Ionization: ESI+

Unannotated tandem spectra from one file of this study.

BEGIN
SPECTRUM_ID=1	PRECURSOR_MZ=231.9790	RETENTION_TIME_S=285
213.969 (999)
END

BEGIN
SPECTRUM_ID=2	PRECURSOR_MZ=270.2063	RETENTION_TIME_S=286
270.206 (999)
END

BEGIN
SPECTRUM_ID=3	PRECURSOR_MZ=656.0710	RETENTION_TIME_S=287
156.995 (999),
621.034 (856)
END

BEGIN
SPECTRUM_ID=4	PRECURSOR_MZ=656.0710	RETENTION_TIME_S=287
156.995 (846),
621.034 (792),
639.044 (999),
656.071 (326)
END

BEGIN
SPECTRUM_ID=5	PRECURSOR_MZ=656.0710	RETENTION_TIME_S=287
156.995 (999),
621.034 (885)
END

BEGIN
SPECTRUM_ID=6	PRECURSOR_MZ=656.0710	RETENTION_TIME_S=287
156.995 (864),
621.034 (814),
639.044 (999),
656.071 (316)
END

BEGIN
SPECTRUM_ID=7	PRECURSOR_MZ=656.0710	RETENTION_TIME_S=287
156.995 (938),
621.033 (918),
639.044 (999)
END

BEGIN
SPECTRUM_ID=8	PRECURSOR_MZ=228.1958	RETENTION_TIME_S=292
228.196 (999)
END

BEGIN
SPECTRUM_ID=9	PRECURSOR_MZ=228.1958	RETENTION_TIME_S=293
95.086 (585),
228.196 (999)
END

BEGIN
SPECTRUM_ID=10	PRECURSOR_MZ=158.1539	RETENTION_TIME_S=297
102.091 (126),
158.154 (999)
END

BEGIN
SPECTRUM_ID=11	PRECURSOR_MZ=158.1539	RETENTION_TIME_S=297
158.096 (400),
158.154 (999)
END

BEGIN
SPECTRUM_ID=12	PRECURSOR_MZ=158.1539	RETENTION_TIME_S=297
158.154 (999)
END

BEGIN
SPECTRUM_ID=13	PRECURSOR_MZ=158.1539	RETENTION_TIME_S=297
102.091 (131),
158.154 (999)
END

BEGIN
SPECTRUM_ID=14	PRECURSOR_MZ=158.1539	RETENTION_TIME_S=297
158.096 (436),
158.154 (999)
END

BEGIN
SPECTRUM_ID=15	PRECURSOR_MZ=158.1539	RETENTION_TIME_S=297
158.096 (383),
158.154 (999)
END

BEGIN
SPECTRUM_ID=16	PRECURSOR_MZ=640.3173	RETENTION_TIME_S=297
640.317 (999)
END

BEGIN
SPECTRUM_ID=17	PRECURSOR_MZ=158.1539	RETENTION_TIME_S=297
158.096 (832),
158.154 (999)
END

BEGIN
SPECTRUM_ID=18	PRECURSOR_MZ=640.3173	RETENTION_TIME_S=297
99.044 (999),
640.317 (410)
END

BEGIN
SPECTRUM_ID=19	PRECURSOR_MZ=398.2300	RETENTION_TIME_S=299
398.230 (999)
END

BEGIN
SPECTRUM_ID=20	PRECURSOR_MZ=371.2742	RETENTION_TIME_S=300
353.264 (337),
371.274 (999)
END

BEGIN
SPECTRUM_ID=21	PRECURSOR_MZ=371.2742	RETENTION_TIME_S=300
353.264 (352),
371.274 (999)
END

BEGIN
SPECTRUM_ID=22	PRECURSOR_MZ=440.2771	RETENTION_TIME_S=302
440.277 (999)
END

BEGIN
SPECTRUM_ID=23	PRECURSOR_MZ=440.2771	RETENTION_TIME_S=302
184.073 (999),
440.277 (470)
END

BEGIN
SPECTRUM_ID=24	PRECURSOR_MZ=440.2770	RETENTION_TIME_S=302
184.073 (999),
440.277 (459)
END

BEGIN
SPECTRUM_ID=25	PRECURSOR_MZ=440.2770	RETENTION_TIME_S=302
184.073 (999),
440.277 (491)
END

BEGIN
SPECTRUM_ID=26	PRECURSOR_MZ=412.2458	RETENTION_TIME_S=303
412.246 (999)
END

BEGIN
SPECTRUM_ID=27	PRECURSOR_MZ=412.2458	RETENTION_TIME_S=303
57.070 (291),
58.065 (225),
257.211 (999)
END

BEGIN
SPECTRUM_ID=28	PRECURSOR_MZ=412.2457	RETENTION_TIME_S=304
257.211 (999),
412.246 (198)
END

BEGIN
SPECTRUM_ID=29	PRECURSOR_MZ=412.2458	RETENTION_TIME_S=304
257.211 (999),
412.246 (194)
END

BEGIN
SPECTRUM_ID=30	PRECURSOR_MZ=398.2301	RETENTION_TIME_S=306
398.230 (999)
END

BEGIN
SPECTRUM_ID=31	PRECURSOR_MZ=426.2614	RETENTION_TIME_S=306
426.261 (999)
END

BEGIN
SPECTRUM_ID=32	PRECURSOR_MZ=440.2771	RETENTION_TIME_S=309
440.277 (999)
END

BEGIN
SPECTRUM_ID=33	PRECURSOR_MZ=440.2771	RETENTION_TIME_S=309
184.073 (659),
440.277 (999)
END

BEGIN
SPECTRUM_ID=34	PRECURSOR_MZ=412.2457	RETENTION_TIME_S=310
58.065 (999),
76.076 (76),
257.211 (473),
394.235 (112),
412.246 (544)
END

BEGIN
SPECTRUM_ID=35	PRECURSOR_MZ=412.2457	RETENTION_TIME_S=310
57.070 (40),
58.065 (999),
76.076 (42),
257.211 (233),
412.245 (43)
END

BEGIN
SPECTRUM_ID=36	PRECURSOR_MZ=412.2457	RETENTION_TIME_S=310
58.065 (999),
76.076 (76),
257.211 (460),
394.236 (140),
412.246 (742)
END

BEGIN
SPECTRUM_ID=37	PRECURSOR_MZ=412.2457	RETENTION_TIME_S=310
412.246 (999)
END

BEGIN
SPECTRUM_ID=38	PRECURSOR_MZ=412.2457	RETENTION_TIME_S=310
57.070 (44),
58.065 (999),
76.076 (43),
257.211 (243),
412.246 (46)
END

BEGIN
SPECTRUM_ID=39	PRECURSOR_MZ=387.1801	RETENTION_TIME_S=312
387.180 (999)
END

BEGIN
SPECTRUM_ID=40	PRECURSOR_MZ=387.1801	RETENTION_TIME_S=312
105.070 (999),
387.180 (123)
END

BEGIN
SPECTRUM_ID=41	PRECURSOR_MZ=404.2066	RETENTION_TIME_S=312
404.207 (999)
END

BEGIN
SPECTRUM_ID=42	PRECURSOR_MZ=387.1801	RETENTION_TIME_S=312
105.070 (999),
387.180 (97)
END

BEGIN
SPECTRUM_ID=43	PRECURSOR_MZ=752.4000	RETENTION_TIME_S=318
752.400 (999)
END

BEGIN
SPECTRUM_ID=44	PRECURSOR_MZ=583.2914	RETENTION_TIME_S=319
507.275 (999),
566.288 (886)
END

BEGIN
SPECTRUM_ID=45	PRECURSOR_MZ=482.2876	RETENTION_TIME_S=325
482.288 (999)
END

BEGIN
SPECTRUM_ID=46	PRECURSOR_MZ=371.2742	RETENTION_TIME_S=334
370.270 (37),
371.274 (999)
END

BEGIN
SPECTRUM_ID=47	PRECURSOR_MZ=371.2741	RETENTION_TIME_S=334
69.070 (94),
81.070 (102),
175.092 (76),
353.264 (999),
371.274 (782)
END

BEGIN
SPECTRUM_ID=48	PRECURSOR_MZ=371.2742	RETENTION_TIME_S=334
69.070 (115),
81.070 (110),
175.092 (85),
353.264 (999),
371.274 (840)
END

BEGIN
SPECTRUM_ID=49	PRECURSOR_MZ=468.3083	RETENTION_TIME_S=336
468.308 (999)
END

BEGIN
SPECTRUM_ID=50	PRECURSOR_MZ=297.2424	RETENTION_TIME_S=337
279.232 (999),
297.244 (498)
END

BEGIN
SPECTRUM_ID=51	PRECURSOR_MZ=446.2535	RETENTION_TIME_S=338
119.086 (999),
135.080 (314),
281.138 (118),
415.211 (593),
446.253 (305)
END

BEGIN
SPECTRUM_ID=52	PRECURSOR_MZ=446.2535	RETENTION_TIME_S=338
446.253 (999)
END

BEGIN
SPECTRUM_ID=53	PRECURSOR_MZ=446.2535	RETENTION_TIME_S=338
119.086 (999),
135.080 (294),
281.138 (99),
415.211 (538),
446.253 (305)
END

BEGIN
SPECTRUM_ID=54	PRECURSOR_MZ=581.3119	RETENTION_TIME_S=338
581.312 (999)
END

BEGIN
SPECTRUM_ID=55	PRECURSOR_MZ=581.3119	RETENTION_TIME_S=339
507.275 (672),
581.312 (999)
END

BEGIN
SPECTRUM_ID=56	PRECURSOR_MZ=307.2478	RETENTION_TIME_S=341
307.248 (999)
END

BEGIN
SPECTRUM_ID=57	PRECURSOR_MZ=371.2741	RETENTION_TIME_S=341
371.274 (999)
END

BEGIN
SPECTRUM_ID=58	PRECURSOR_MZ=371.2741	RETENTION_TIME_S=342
69.070 (93),
353.264 (999),
371.274 (899)
END

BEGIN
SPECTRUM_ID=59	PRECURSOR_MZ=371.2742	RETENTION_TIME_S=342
69.070 (111),
353.264 (999),
371.274 (852)
END

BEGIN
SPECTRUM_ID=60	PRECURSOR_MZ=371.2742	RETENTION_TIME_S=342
353.264 (471),
371.274 (999)
END
